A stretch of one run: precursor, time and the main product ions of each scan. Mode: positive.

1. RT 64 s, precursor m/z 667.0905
-----
- '624.0392': 5
- '623.0361': 16
- '622.0300': 100
- '540.0088': 8
- '379.0381': 5
- '359.0576': 5
- '153.0403': 9
- '137.0659': 5
- '136.0640': 14
-----

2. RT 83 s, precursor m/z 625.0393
-----
- '623.0311': 24
- '622.0269': 100
- '559.0179': 1
- '558.0186': 5
- '541.0068': 3
- '540.0046': 13
- '478.9819': 2
- '477.9885': 5
- '475.9921': 3
- '457.9851': 1
- '455.9846': 3
- '415.9733': 2
- '413.9760': 2
- '395.9674': 1
- '393.9674': 4
- '331.9525': 2
- '289.9424': 1
-----

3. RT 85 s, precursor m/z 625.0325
-----
- '623.0336': 23
- '622.0299': 100
- '558.0186': 4
- '542.0081': 1
- '541.0110': 3
- '540.0056': 12
- '477.9923': 6
- '475.9931': 4
- '457.9807': 1
- '455.9872': 2
- '415.9717': 3
- '413.9770': 2
- '393.9731': 3
- '351.9587': 1
- '331.9562': 2
- '289.9398': 1
- '269.9371': 1
-----

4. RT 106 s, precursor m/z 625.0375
-----
- '623.0289': 27
- '622.0257': 100
- '621.8967': 2
- '558.0126': 5
- '541.0093': 4
- '540.0049': 16
- '478.9891': 1
- '477.9858': 7
- '475.9903': 4
- '457.9840': 3
- '455.9861': 4
- '416.9649': 1
- '415.9709': 2
- '413.9746': 2
- '395.9680': 1
- '393.9699': 4
- '353.9614': 2
- '351.9618': 1
- '333.9474': 1
- '331.9561': 2
- '291.9356': 1
- '289.9441': 2
-----

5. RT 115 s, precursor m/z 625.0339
-----
- '623.0308': 23
- '622.0284': 100
- '558.0175': 6
- '541.0091': 3
- '540.0054': 17
- '478.9927': 1
- '477.9872': 6
- '475.9904': 4
- '455.9917': 3
- '415.9707': 2
- '413.9786': 2
- '393.9747': 3
- '373.9635': 1
- '353.9565': 1
- '351.9619': 2
- '331.9524': 2
- '290.9256': 1
- '289.9413': 1
-----

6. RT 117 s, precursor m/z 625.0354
-----
- '623.0306': 26
- '622.0268': 100
- '558.0145': 4
- '541.0052': 3
- '540.0059': 16
- '478.9918': 1
- '477.9882': 5
- '475.9936': 3
- '455.9845': 3
- '415.9680': 2
- '413.9749': 2
- '393.9713': 3
- '351.9563': 2
- '289.9404': 1
-----

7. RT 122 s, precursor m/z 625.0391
-----
- '623.0320': 26
- '622.0297': 100
- '558.0140': 5
- '541.0052': 3
- '540.0069': 15
- '477.9879': 6
- '475.9928': 4
- '455.9916': 3
- '415.9735': 2
- '413.9751': 2
- '393.9683': 3
- '373.9605': 1
- '331.9548': 2
-----

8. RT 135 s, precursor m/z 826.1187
-----
- '624.0151': 1
- '623.0325': 18
- '622.9758': 2
- '622.1857': 2
- '622.0282': 100
- '621.9347': 4
- '452.1139': 2
- '296.1262': 2
- '206.1051': 3
- '205.0973': 28
- '190.0758': 3
- '189.0710': 7
- '188.0702': 57
- '187.9982': 1
- '159.0907': 2
- '144.0799': 3
- '136.0628': 3
- '132.0814': 2
-----

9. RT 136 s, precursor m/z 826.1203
-----
- '643.0818': 1
- '624.0239': 2
- '623.0371': 12
- '622.0320': 100
- '540.0198': 1
- '532.1236': 1
- '206.1004': 2
- '205.0945': 26
- '189.0755': 6
- '188.0701': 69
- '159.0966': 1
- '146.0574': 2
-----

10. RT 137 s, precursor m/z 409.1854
-----
- '205.0948': 9
- '193.1123': 5
- '189.0752': 15
- '188.0712': 100
- '170.0595': 17
- '146.0612': 24
- '144.0812': 15
- '143.0583': 4
- '132.0811': 16
- '131.0721': 4
- '118.0606': 4
- '110.0693': 4
- '102.9465': 3
-----

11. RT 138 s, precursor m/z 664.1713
-----
- '664.1694': 27
- '623.0239': 8
- '622.0341': 54
- '568.1900': 12
- '567.1913': 27
- '566.1941': 65
- '548.1942': 13
- '535.1391': 14
- '491.1606': 15
- '439.1459': 11
- '438.1538': 20
- '437.1550': 100
- '419.1397': 7
- '357.0907': 10
- '306.0720': 7
- '293.0973': 27
- '261.1221': 11
- '259.1071': 7
- '254.0606': 6
- '231.0466': 20
- '177.0373': 12
- '175.0563': 12
-----

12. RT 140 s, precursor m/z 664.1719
-----
- '664.1684': 23
- '622.0251': 27
- '568.1857': 11
- '567.1961': 20
- '566.1964': 78
- '548.1801': 9
- '535.1269': 10
- '503.1596': 6
- '491.1696': 9
- '439.1525': 15
- '438.1523': 22
- '437.1495': 100
- '357.0858': 6
- '335.0785': 9
- '325.1046': 5
- '306.0753': 6
- '293.0977': 42
- '259.1134': 10
- '231.0407': 15
- '209.0039': 7
- '184.0945': 11
- '177.0337': 28
-----

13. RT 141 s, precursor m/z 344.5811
-----
- '330.0146': 4
- '326.9568': 4
- '269.0808': 5
- '261.1188': 10
- '245.1168': 4
- '244.1132': 4
- '232.0782': 5
- '216.0285': 7
- '214.0688': 6
- '192.0345': 5
- '185.1023': 4
- '178.0787': 7
- '177.0600': 5
- '143.0558': 4
- '142.0634': 5
- '141.0628': 4
- '137.0605': 9
- '136.0609': 100
- '132.0467': 10
- '114.0363': 6
- '102.0397': 4
- '99.0572': 4
-----

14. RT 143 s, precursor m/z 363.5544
-----
- '336.9660': 6
- '326.9574': 6
- '302.0279': 5
- '283.1767': 4
- '280.9560': 6
- '276.1263': 5
- '264.0828': 4
- '262.9965': 7
- '257.0464': 5
- '257.0089': 12
- '243.0159': 5
- '239.0040': 5
- '220.9870': 6
- '190.9617': 5
- '136.0608': 100
- '136.0391': 6
- '102.0568': 6
- '91.0407': 5
- '84.0786': 5
-----

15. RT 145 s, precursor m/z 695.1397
-----
- '688.1507': 6
- '684.1070': 3
- '664.1729': 4
- '622.0374': 9
- '573.0757': 4
- '568.0495': 3
- '535.1326': 4
- '437.1389': 3
- '428.0377': 5
- '358.1478': 3
- '349.0717': 6
- '348.0700': 30
- '341.0944': 4
- '313.1533': 4
- '265.1223': 4
- '264.1280': 6
- '263.1293': 6
- '262.1253': 14
- '261.1246': 100
- '159.0564': 9
- '136.0610': 9
- '132.0493': 3
-----

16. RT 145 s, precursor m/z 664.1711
-----
- '664.1723': 19
- '622.0341': 8
- '568.1921': 11
- '567.1980': 26
- '566.1945': 88
- '548.1851': 11
- '535.1315': 12
- '491.1595': 7
- '439.1506': 12
- '438.1539': 19
- '437.1525': 100
- '335.0847': 7
- '325.0993': 9
- '306.0769': 6
- '293.0991': 42
- '261.1263': 11
- '259.1087': 8
- '254.0611': 7
- '231.0429': 8
- '184.0957': 6
- '177.0328': 23
- '159.0596': 6
-----

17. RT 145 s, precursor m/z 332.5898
-----
- '293.0971': 16
- '292.0911': 54
- '291.0825': 25
- '262.1287': 21
- '261.1247': 100
- '259.1129': 15
- '243.1146': 14
- '243.0456': 13
- '227.1337': 10
- '213.1210': 18
- '204.0424': 10
- '184.0947': 25
- '183.1117': 17
- '177.0326': 38
- '143.0890': 11
- '142.0854': 24
- '142.0477': 11
- '131.0465': 16
- '130.0503': 70
- '109.0515': 10
- '99.0527': 11
- '84.0451': 40
-----

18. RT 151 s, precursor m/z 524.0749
-----
- '518.0399': 8
- '499.9568': 7
- '483.9718': 8
- '481.9534': 8
- '430.2186': 5
- '428.0332': 5
- '395.0095': 19
- '367.9296': 5
- '348.0752': 12
- '347.0025': 5
- '335.1001': 5
- '329.0130': 5
- '318.0816': 5
- '227.1296': 6
- '208.0548': 6
- '198.9627': 5
- '184.0919': 9
- '178.0710': 6
- '137.0585': 8
- '136.0601': 100
- '136.0314': 7
- '115.0895': 6
-----

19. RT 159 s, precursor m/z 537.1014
-----
- '508.0088': 62
- '439.1316': 10
- '438.1667': 11
- '437.1545': 20
- '428.0396': 20
- '410.0367': 8
- '341.1192': 7
- '330.0552': 9
- '316.0748': 9
- '306.0771': 8
- '295.1007': 7
- '293.1031': 13
- '284.0947': 8
- '228.0997': 8
- '177.0381': 9
- '175.0563': 7
- '151.0709': 6
- '149.0382': 6
- '137.0602': 15
- '136.0606': 100
- '130.0467': 8
- '96.0379': 7
-----

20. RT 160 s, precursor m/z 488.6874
-----
- '406.1540': 8
- '404.2569': 6
- '343.1127': 9
- '335.1500': 6
- '324.1209': 7
- '314.1431': 24
- '313.1422': 100
- '277.1051': 12
- '261.0761': 6
- '259.0912': 12
- '244.0942': 6
- '243.1144': 7
- '241.0918': 8
- '229.1134': 6
- '214.0670': 12
- '196.0614': 13
- '155.0835': 7
- '148.0553': 8
- '137.0650': 6
- '136.0614': 6
- '130.0485': 11
- '102.0518': 6
-----

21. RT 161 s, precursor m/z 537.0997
-----
- '518.2877': 6
- '507.9994': 44
- '491.1608': 9
- '464.1277': 6
- '444.2032': 7
- '437.1481': 27
- '429.0315': 12
- '428.0318': 19
- '419.1287': 9
- '419.0974': 6
- '347.1406': 8
- '335.0461': 8
- '293.1033': 22
- '261.1236': 10
- '231.0418': 13
- '226.1177': 6
- '177.0307': 8
- '159.0623': 7
- '142.0812': 7
- '136.0604': 100
- '130.0513': 10
- '129.1051': 8
-----

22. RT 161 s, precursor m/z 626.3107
-----
- '624.0383': 21
- '623.0298': 100
- '622.9397': 7
- '622.0268': 13
- '560.0056': 8
- '558.0139': 5
- '542.0242': 8
- '541.0107': 20
- '540.0024': 5
- '480.0033': 4
- '393.9789': 6
- '372.9873': 5
- '350.9597': 5
- '331.9508': 5
- '274.1354': 6
- '256.1308': 8
- '248.9186': 5
- '245.0640': 7
- '228.9709': 6
- '200.0734': 5
- '199.1070': 5
- '136.0631': 13
-----

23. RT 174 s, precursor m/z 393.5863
-----
- '360.1456': 2
- '359.1374': 8
- '348.0701': 3
- '342.1290': 2
- '341.1230': 12
- '334.0930': 3
- '330.0612': 2
- '323.1136': 2
- '298.1181': 2
- '297.0962': 2
- '244.0916': 2
- '243.0875': 11
- '232.0833': 4
- '224.1150': 2
- '216.0803': 1
- '216.0277': 2
- '178.0723': 3
- '172.0862': 2
- '137.0616': 6
- '136.0611': 100
- '99.0446': 2
- '98.9847': 2
-----

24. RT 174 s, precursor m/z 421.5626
-----
- '395.0445': 15
- '394.9830': 17
- '357.6676': 7
- '348.0651': 9
- '315.1136': 11
- '315.0200': 12
- '306.0194': 9
- '299.0230': 6
- '287.1009': 7
- '285.0926': 11
- '281.0877': 8
- '254.1107': 7
- '248.1560': 7
- '235.1165': 7
- '201.0479': 7
- '179.0456': 7
- '175.0567': 8
- '162.0230': 8
- '159.0887': 6
- '136.0617': 100
- '112.1230': 10
- '81.0345': 7
-----

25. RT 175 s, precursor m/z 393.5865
-----
- '359.1351': 9
- '348.0677': 4
- '342.1301': 2
- '341.1221': 9
- '323.1109': 3
- '285.0995': 2
- '254.1300': 3
- '244.0741': 3
- '243.0888': 12
- '232.0816': 5
- '227.1033': 2
- '224.1190': 2
- '216.0767': 2
- '216.0251': 2
- '185.1017': 2
- '184.0778': 2
- '178.0716': 4
- '175.0852': 3
- '159.0899': 3
- '137.0647': 6
- '136.0611': 100
- '97.0264': 2
-----

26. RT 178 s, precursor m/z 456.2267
-----
- '440.0987': 18
- '439.0995': 100
- '421.0923': 15
- '415.1173': 8
- '414.1042': 49
- '396.0970': 22
- '377.1474': 21
- '360.1366': 16
- '359.1343': 98
- '357.1252': 9
- '342.1430': 8
- '341.1251': 17
- '323.1093': 10
- '311.1330': 17
- '285.0996': 13
- '257.1007': 8
- '244.0811': 8
- '243.0867': 80
- '218.0917': 8
- '215.1371': 13
- '129.1028': 7
- '117.0452': 8
-----

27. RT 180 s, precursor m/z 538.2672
-----
- '533.2979': 7
- '428.2073': 6
- '428.0390': 5
- '420.2061': 13
- '343.1802': 4
- '315.1254': 15
- '310.1770': 4
- '286.1396': 4
- '258.1127': 4
- '245.0914': 3
- '244.0959': 9
- '242.1881': 5
- '235.0844': 4
- '230.1159': 7
- '229.1179': 28
- '202.1266': 18
- '201.1229': 100
- '183.1129': 6
- '156.0986': 4
- '136.0608': 7
- '129.1019': 9
- '102.0542': 3
-----

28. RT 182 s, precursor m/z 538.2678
-----
- '473.2154': 4
- '428.0137': 5
- '420.2060': 15
- '343.2110': 4
- '315.1288': 12
- '286.1403': 7
- '276.1178': 6
- '259.0905': 13
- '258.1023': 12
- '256.1440': 5
- '248.1514': 6
- '229.1208': 29
- '211.1396': 5
- '209.1272': 4
- '202.1281': 9
- '201.1237': 100
- '187.0724': 8
- '183.1139': 7
- '136.0610': 12
- '133.0625': 6
- '129.1003': 11
- '124.0427': 4
-----

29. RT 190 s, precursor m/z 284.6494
-----
- '217.1411': 8
- '209.1017': 29
- '195.0801': 6
- '193.0795': 6
- '192.0751': 10
- '191.0945': 10
- '181.1048': 14
- '172.1130': 9
- '169.1410': 7
- '166.0598': 18
- '156.0750': 5
- '140.1040': 5
- '136.0890': 9
- '116.0666': 6
- '114.0644': 4
- '112.0887': 6
- '111.0706': 21
- '110.0710': 100
- '104.0517': 12
- '95.0589': 9
- '93.0458': 7
- '91.0576': 4
-----

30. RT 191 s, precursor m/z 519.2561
-----
- '408.6666': 5
- '402.1764': 5
- '299.1470': 6
- '262.1175': 11
- '246.0926': 7
- '245.0915': 29
- '244.1119': 12
- '240.1311': 15
- '217.1195': 4
- '216.1118': 31
- '199.0926': 6
- '198.1114': 5
- '187.0854': 16
- '183.1116': 15
- '173.1285': 18
- '160.0939': 8
- '159.0905': 100
- '144.0787': 6
- '132.0829': 24
- '130.0673': 5
- '129.1055': 5
- '128.1047': 5
-----

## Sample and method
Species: Mus musculus
MS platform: maXis
Sample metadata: treatment: antibiotics and bile acid gavage; material: liver
Project: Antibiotic Mice Liver data
